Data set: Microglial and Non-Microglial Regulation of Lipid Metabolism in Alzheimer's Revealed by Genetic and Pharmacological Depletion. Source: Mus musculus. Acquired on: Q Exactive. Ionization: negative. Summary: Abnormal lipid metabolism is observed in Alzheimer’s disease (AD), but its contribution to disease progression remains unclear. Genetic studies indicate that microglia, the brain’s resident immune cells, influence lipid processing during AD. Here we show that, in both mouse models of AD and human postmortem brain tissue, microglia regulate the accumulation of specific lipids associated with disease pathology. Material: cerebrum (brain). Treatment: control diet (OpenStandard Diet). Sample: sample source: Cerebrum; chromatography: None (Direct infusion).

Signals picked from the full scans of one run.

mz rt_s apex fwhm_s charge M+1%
843.432 164 2.8e4 13 - -
788.523 164 2.8e4 3 - -
758.386 164 2.8e4 13 - -
973.548 165 2.8e4 10 - -
602.507 165 2.3e4 14 - -
747.977 165 2.9e4 4 - -
844.641 165 2.9e4 20 - -
585.471 165 2.8e4 4 - -
760.439 165 2.8e4 4 - -
861.546 165 2.6e4 3 - -
767.649 165 2.6e4 4 - -
582.281 165 2.2e4 4 - -
751.503 166 2.9e4 5 - -
642.457 166 2.7e4 13 - -
782.495 166 2.7e4 14 - -
717.939 166 2.6e4 6 - -
992.417 166 2.4e4 10 - -
574.955 167 2.4e4 8 - -
812.442 167 2.2e4 3 - -
567.533 168 2.8e4 9 - -
792.952 169 2.0e4 7 - -
664.473 169 1.9e4 6 - -
853.843 169 2.6e4 6 - -
779.576 170 2.9e4 8 - -
838.538 170 2.5e4 8 - -
850.521 170 2.4e4 6 - -
611.285 171 2.8e4 15 - -
842.587 171 2.8e4 8 - -
948.858 171 2.6e4 7 - -
957.921 171 2.5e4 15 - -
727.001 171 2.5e4 6 - -
872.838 171 2.4e4 9 - -
863.608 171 2.4e4 4 - -
596.590 172 2.9e4 14 - -
717.524 172 2.7e4 7 - -
855.498 172 2.7e4 5 - -
892.484 172 2.4e4 6 - -
861.942 172 2.4e4 6 - -
754.572 172 2.3e4 9 - -
759.464 172 2.2e4 3 - -
706.974 172 2.2e4 6 - -
681.355 172 2.7e4 34 - -
845.563 172 2.0e4 5 - -
909.423 173 2.9e4 9 2 90
971.765 173 2.8e4 12 - -
836.941 173 2.7e4 5 - -
820.560 173 2.6e4 8 - -
724.430 173 2.0e4 3 - -
552.271 174 2.4e4 4 - -
880.507 174 2.1e4 4 - -
666.565 174 1.9e4 5 - -
667.322 174 2.6e4 5 - -
767.649 174 2.5e4 4 - -
823.579 175 2.8e4 5 - -
729.560 176 2.2e4 6 - -
845.563 176 2.3e4 3 - -
815.560 177 2.6e4 6 - -
736.391 177 2.2e4 3 - -
874.929 177 2.2e4 3 - -
787.852 177 2.9e4 10 - -
812.442 177 2.9e4 4 - -
784.984 177 2.7e4 6 - -
973.548 177 2.7e4 7 - -
726.959 177 2.4e4 4 - -
614.304 177 2.4e4 3 - -
913.528 177 2.3e4 6 - -
993.925 177 2.1e4 3 - -
862.556 178 2.5e4 5 - -
576.469 178 2.5e4 3 - -
710.500 178 2.4e4 7 - -
924.927 178 2.9e4 5 - -
758.386 178 2.6e4 8 - -
637.445 178 2.5e4 5 - -
779.576 179 2.8e4 7 - -
824.573 179 2.6e4 4 - -
611.284 179 2.3e4 5 - -
944.802 179 2.3e4 3 - -
777.560 179 2.3e4 7 - -
754.572 180 2.7e4 8 - -
830.589 180 2.6e4 19 - -
617.945 180 2.3e4 2 - -
892.946 180 2.1e4 4 - -
599.318 182 2.5e4 4 - -
610.539 182 2.2e4 6 - -
665.349 183 2.1e4 4 - -
641.509 183 2.1e4 5 - -
667.322 183 2.7e4 9 - -
860.635 183 2.5e4 6 - -
736.391 183 2.4e4 9 - -
944.540 183 2.3e4 9 - -
821.854 184 2.8e4 6 - -
845.563 184 2.5e4 6 - -
742.955 184 2.4e4 4 - -
667.942 184 2.3e4 4 - -
789.609 184 2.2e4 5 - -
682.534 184 2.0e4 6 - -
574.955 184 2.3e4 4 - -
559.471 185 2.8e4 5 - -
723.978 185 2.8e4 4 - -
705.295 185 2.7e4 10 - -
